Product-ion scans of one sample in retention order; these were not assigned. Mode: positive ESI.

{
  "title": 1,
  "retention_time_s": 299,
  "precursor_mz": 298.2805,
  "ions": [[99.0778,63],[101.0601,132],[105.0332,396],[122.1035,42],[163.0746,1000],[164.0779,93],[233.2199,63],[253.1796,55],[280.2641,266],[281.2681,84]]
}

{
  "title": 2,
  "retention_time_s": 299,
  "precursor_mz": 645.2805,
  "ions": [[123.0457,133],[184.9427,117],[194.8694,133],[303.1190,554],[330.2965,213],[336.2134,117],[365.1367,1000],[366.1384,279],[367.1381,112],[630.4121,142]]
}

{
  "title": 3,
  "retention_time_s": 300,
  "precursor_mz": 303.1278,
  "ions": [[113.0560,114],[137.0634,72],[148.9912,83],[163.0744,69],[181.0961,83],[187.0743,72],[215.1394,75],[267.1917,86],[287.1977,100],[301.1408,1000]]
}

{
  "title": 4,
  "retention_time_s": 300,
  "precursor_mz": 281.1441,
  "ions": [[101.0597,166],[105.0349,250],[133.0886,69],[135.1143,69],[163.0743,1000],[164.0762,212],[222.1456,69],[239.1010,69],[273.1608,74],[281.1450,71]]
}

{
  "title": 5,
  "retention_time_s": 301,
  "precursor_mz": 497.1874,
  "ions": [[165.0877,374],[233.0883,235],[261.1086,1000],[262.1110,287],[314.6618,243],[381.2211,252],[483.4902,270],[494.2702,252],[494.3246,278],[495.2936,391]]
}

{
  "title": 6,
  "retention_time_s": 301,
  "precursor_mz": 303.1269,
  "ions": [[215.1102,698],[229.0352,535],[249.2230,558],[261.1784,675],[263.1391,535],[264.0785,628],[275.1394,535],[287.1939,558],[300.2184,582],[301.1448,1000]]
}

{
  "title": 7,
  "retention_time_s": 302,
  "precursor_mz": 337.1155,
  "ions": [[122.0090,279],[139.1102,291],[197.0517,329],[226.0598,304],[245.1528,354],[257.1229,329],[285.2306,405],[317.2596,291],[334.2548,380],[335.2181,1000]]
}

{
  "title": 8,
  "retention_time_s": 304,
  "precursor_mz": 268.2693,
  "ions": [[95.0883,565],[118.0811,565],[125.0965,652],[153.1310,565],[211.9837,587],[223.2018,543],[227.9531,652],[229.2157,1000],[238.2526,978],[265.0649,543]]
}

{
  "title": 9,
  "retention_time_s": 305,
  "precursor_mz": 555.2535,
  "ions": [[103.0526,474],[107.0819,542],[129.0413,542],[131.1026,508],[135.0755,492],[173.1353,644],[251.1973,458],[394.1363,458],[411.2209,458],[495.2180,1000]]
}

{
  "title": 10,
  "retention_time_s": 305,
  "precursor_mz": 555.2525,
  "ions": [[117.0674,600],[131.0878,880],[141.1107,600],[145.1033,740],[173.1268,620],[175.0045,600],[399.2307,1000],[415.2388,640],[495.2258,940],[538.0019,680]]
}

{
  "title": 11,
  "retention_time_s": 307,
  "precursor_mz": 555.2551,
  "ions": [[103.0486,392],[117.0677,1000],[125.0977,392],[237.0807,433],[255.0894,405],[261.1121,500],[329.1882,351],[338.1118,622],[495.2212,433],[496.2300,351]]
}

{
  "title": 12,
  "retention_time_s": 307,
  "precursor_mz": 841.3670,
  "ions": [[193.0998,679],[199.1505,518],[221.1331,661],[222.1377,947],[230.0926,446],[259.1386,464],[279.1755,1000],[541.2391,643],[577.6078,482],[701.3345,572]]
}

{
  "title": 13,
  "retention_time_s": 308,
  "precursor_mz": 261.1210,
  "ions": [[127.0523,561],[134.9924,537],[135.0848,634],[193.1246,585],[207.0077,707],[223.1038,659],[227.0564,683],[243.8655,634],[244.1419,585],[259.0954,1000]]
}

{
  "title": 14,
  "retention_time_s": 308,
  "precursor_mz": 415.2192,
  "ions": [[104.0647,80],[117.0699,107],[119.0852,1000],[120.0901,135],[135.0789,227],[136.0877,83],[148.0630,77],[183.0089,80],[207.1393,89],[286.1782,86]]
}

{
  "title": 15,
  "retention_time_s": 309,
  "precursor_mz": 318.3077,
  "ions": [[111.1183,51],[149.0584,83],[157.0359,65],[181.1576,60],[261.1141,85],[281.2134,55],[282.2839,117],[300.2884,217],[301.2905,74],[316.3220,1000]]
}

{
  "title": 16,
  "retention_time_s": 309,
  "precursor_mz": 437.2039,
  "ions": [[119.0891,522],[121.0910,500],[233.0913,565],[234.0790,565],[237.1481,544],[309.8761,587],[367.1472,522],[393.1344,565],[417.2170,695],[435.2781,1000]]
}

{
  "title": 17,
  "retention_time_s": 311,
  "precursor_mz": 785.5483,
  "ions": [[141.0942,40],[211.1998,56],[268.2628,1000],[269.2650,168],[371.3259,668],[372.3329,145],[374.2898,55],[415.2088,45],[434.1885,56],[437.1889,44]]
}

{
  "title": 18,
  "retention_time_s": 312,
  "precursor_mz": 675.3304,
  "ions": [[206.1104,56],[309.1590,56],[335.2196,70],[337.1064,74],[365.1346,202],[365.2054,84],[437.1920,1000],[438.1968,307],[439.1961,99],[655.3771,99]]
}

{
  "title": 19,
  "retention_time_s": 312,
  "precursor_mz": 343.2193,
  "ions": [[105.0331,505],[106.0364,95],[125.0954,112],[155.1060,98],[163.0753,1000],[164.0776,124],[171.1007,112],[189.1106,79],[227.1250,98],[325.2060,90]]
}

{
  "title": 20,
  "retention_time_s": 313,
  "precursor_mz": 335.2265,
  "ions": [[105.0342,884],[149.0612,768],[149.1005,558],[150.0651,884],[228.1604,558],[248.9971,558],[273.2167,1000],[275.1956,790],[333.1653,837],[333.2106,930]]
}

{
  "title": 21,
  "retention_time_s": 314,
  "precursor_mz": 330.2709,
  "ions": [[105.0323,334],[149.0603,1000],[151.1127,132],[193.1214,165],[195.1347,150],[211.1351,147],[251.1920,135],[277.2142,229],[279.2321,271],[295.2291,135]]
}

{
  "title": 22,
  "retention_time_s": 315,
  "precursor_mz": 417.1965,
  "ions": [[119.0857,1000],[135.1170,254],[199.0636,206],[283.6879,270],[296.3619,214],[335.2151,318],[377.2097,222],[382.2701,198],[400.2989,214],[415.2247,246]]
}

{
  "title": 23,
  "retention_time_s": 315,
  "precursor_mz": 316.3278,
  "ions": [[105.0330,325],[106.0492,155],[139.1102,151],[149.0593,596],[163.0762,1000],[164.0782,183],[177.0898,208],[263.1982,173],[279.2339,322],[281.2130,675]]
}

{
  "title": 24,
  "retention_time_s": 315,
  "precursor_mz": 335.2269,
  "ions": [[105.0319,777],[109.1058,481],[145.0997,481],[149.0581,889],[150.0643,1000],[282.0993,500],[290.1511,537],[329.1938,463],[333.1982,592],[333.2921,444]]
}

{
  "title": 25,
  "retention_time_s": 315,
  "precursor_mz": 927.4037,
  "ions": [[205.0983,246],[321.9323,198],[365.2161,305],[417.2005,209],[507.2364,241],[567.2529,198],[677.9739,209],[923.0184,1000],[924.0111,342],[924.4443,251]]
}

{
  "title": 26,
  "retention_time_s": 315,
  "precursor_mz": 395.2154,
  "ions": [[105.0337,191],[123.0426,112],[177.0914,1000],[178.0941,285],[201.1143,169],[273.1706,121],[274.1775,86],[361.2437,68],[377.1953,77],[393.2752,173]]
}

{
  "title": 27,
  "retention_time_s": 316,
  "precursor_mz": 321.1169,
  "ions": [[109.0996,489],[137.0471,532],[154.9202,511],[185.1020,511],[189.1633,511],[209.1474,532],[242.0957,511],[276.1728,511],[310.6747,553],[319.1850,1000]]
}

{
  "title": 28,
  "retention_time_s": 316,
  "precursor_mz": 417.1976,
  "ions": [[91.0566,53],[103.0558,87],[105.0696,83],[109.1016,51],[119.0862,1000],[120.0897,104],[135.0803,119],[177.0887,68],[247.0931,51],[415.2087,70]]
}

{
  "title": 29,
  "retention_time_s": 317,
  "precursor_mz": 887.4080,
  "ions": [[106.9914,561],[107.0490,707],[155.0749,585],[193.0860,610],[300.1737,707],[525.2615,853],[676.2019,585],[883.4450,1000],[884.4465,707],[885.4604,951]]
}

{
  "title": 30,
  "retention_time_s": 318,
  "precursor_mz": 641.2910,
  "ions": [[117.0713,905],[130.0734,566],[131.0879,1000],[133.0993,755],[143.0859,585],[157.1008,736],[199.1469,792],[300.2840,755],[335.2177,603],[570.7710,622]]
}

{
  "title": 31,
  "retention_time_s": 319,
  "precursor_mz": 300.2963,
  "ions": [[107.0840,34],[109.0996,34],[113.0560,39],[203.1041,34],[252.2668,111],[253.2679,54],[264.2678,104],[282.2789,1000],[283.2817,171],[284.2776,52]]
}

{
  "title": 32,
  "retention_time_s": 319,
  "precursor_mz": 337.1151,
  "ions": [[97.9698,122],[217.0042,132],[217.1975,132],[221.1598,132],[290.1206,122],[295.1890,122],[296.9407,122],[317.2144,296],[335.1738,175],[335.2182,1000]]
}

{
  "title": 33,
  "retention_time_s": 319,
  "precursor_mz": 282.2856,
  "ions": [[105.0342,600],[105.0668,550],[109.0975,575],[141.0753,550],[170.0009,700],[187.1613,575],[232.1301,650],[252.2709,1000],[263.1552,575],[267.1799,600]]
}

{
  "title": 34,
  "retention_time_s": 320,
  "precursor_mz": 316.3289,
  "ions": [[105.0333,294],[106.0859,177],[109.1016,72],[149.0600,1000],[150.0630,254],[269.1042,54],[281.2086,66],[299.2545,54],[301.2107,85],[301.2425,70]]
}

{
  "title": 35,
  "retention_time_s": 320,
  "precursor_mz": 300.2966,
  "ions": [[135.1203,26],[149.0592,25],[191.1814,26],[252.2674,124],[253.2702,32],[264.2682,72],[282.2781,1000],[283.2818,160],[284.2855,35],[285.2977,38]]
}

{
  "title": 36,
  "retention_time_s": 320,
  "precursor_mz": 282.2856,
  "ions": [[142.1330,882],[163.0806,911],[197.1912,794],[212.1314,706],[217.0071,853],[237.1770,706],[258.1665,706],[263.1584,735],[264.2712,706],[265.2668,1000]]
}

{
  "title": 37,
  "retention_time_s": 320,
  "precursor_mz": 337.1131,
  "ions": [[207.7637,105],[219.1094,164],[227.9862,119],[253.1180,128],[277.2113,132],[278.2551,110],[297.1497,110],[306.2118,114],[319.1679,110],[335.2191,1000]]
}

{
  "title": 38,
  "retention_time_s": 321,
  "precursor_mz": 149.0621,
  "ions": [[101.0820,56],[105.0338,498],[105.0709,66],[106.0358,61],[107.0408,51],[119.0793,56],[128.9465,54],[149.0600,1000]]
}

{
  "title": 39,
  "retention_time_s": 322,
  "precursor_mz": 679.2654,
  "ions": [[105.0334,89],[231.0589,57],[303.1921,93],[335.0878,87],[337.1049,638],[338.1087,68],[365.1354,1000],[366.1381,121],[366.6568,64],[521.2679,59]]
}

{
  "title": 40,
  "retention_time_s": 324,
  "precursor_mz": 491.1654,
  "ions": [[105.0339,138],[149.0596,149],[160.9917,26],[249.0421,40],[267.0529,39],[334.0962,1000],[335.0984,102],[371.0804,55],[475.1067,178],[476.1082,48]]
}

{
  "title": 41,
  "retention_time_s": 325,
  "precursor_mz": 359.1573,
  "ions": [[105.0333,390],[106.0356,58],[149.0596,1000],[150.0629,171],[160.9913,29],[163.0746,192],[164.0762,27],[211.1305,23],[293.2129,23],[299.0825,19]]
}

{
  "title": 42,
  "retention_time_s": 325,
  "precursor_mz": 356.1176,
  "ions": [[105.0338,197],[145.0134,24],[149.0601,1000],[155.1070,35],[160.9915,35],[179.0014,38],[293.2076,24],[315.1451,24],[337.2459,23],[340.2742,27]]
}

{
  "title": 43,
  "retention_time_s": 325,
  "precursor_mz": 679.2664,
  "ions": [[149.0600,55],[211.1681,53],[304.1657,51],[337.1042,691],[338.1069,193],[365.1356,1000],[366.1388,350],[367.1395,67],[421.2654,53],[520.2831,53]]
}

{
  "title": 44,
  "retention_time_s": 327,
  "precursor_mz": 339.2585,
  "ions": [[133.1070,13],[149.0980,12],[174.9970,11],[196.0509,12],[265.1304,12],[301.2253,12],[305.2036,24],[335.7906,12],[337.1047,1000],[337.2346,15]]
}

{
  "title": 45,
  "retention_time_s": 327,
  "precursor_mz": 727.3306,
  "ions": [[105.0697,398],[107.0853,510],[131.0848,469],[141.0704,469],[155.0880,439],[183.1166,388],[225.1646,1000],[285.1874,663],[286.1835,367],[689.4095,378]]
}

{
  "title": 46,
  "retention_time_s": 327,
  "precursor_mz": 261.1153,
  "ions": [[107.0861,274],[138.0896,263],[181.0961,274],[189.1606,263],[192.0567,263],[213.1085,295],[216.1146,347],[225.1860,305],[227.1673,284],[259.2783,1000]]
}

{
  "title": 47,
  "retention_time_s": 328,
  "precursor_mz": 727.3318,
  "ions": [[119.0880,800],[131.0845,1000],[133.1016,933],[143.0876,844],[145.1009,889],[154.0058,622],[225.1613,644],[667.2709,778],[668.2934,778],[725.3116,755]]
}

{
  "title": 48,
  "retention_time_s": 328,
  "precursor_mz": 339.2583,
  "ions": [[117.0764,22],[187.1504,19],[199.1197,20],[217.1624,19],[247.1286,21],[277.1451,22],[311.1936,26],[321.2369,20],[337.1048,1000],[337.2308,27]]
}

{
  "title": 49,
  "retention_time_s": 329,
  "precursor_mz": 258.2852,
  "ions": [[89.0637,202],[105.0319,806],[115.0777,186],[117.0958,333],[123.0457,209],[159.1191,217],[163.0760,1000],[207.8813,178],[239.2025,194],[240.2664,419]]
}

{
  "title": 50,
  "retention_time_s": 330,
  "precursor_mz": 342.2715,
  "ions": [[99.0790,87],[104.0117,84],[105.0340,662],[139.1149,78],[145.0973,78],[163.0741,1000],[164.0782,342],[212.0833,124],[213.0882,93],[296.3072,106]]
}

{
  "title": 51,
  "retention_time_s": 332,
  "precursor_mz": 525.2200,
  "ions": [[151.1176,480],[247.1651,520],[261.1030,700],[337.1877,560],[337.2773,1000],[340.6580,500],[392.2245,520],[455.3447,580],[463.3222,520],[523.2597,680]]
}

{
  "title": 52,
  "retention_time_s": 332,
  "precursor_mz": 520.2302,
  "ions": [[105.0340,281],[149.0203,135],[149.0601,1000],[150.0633,281],[163.0732,155],[193.0853,226],[239.1317,139],[293.1039,520],[294.1064,255],[337.1318,235]]
}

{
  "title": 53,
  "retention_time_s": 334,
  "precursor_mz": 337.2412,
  "ions": [[125.0943,649],[151.1102,595],[155.1454,622],[183.9866,676],[212.0969,649],[218.1479,703],[225.1081,811],[264.2350,1000],[326.1611,649],[327.2285,622]]
}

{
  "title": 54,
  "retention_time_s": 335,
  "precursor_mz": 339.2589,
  "ions": [[105.0342,26],[121.1019,27],[125.0955,29],[139.1138,27],[148.1139,27],[170.0424,30],[278.1258,49],[281.2550,27],[337.1033,1000],[337.2332,65]]
}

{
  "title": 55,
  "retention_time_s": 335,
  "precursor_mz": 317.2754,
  "ions": [[105.0332,279],[149.0588,1000],[150.0618,91],[151.0644,91],[165.1318,80],[175.1467,104],[179.1720,75],[245.2318,124],[281.2484,106],[315.1688,106]]
}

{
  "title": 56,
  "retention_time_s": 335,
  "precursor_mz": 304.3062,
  "ions": [[91.0531,1000],[105.0677,451],[106.0822,412],[173.1314,451],[173.9959,569],[203.1041,451],[205.0926,490],[261.2138,432],[273.1608,471],[295.1650,432]]
}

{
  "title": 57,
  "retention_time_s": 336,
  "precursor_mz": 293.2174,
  "ions": [[107.0511,311],[107.0872,311],[121.0632,371],[149.0925,298],[151.1116,689],[152.1141,271],[163.1099,410],[164.1144,271],[223.1307,980],[275.2000,1000]]
}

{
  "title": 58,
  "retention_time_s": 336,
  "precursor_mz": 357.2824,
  "ions": [[105.0351,271],[109.1029,119],[129.0648,111],[130.0520,284],[147.0751,177],[163.0752,1000],[167.0455,107],[189.1572,111],[321.2389,251],[357.2800,123]]
}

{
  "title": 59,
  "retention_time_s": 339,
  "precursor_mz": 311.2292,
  "ions": [[153.0933,79],[159.1189,55],[171.0996,66],[193.1248,73],[247.1954,88],[275.2002,107],[293.2120,1000],[294.2139,334],[295.2086,81],[309.1263,56]]
}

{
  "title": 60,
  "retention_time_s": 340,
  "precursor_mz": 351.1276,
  "ions": [[151.1078,490],[166.1215,647],[211.1335,510],[268.1461,471],[271.1959,706],[272.1398,471],[309.1206,549],[333.2454,667],[333.2922,490],[349.1607,1000]]
}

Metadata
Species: Homo sapiens
Acquired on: maXis
Material: skin swab
Data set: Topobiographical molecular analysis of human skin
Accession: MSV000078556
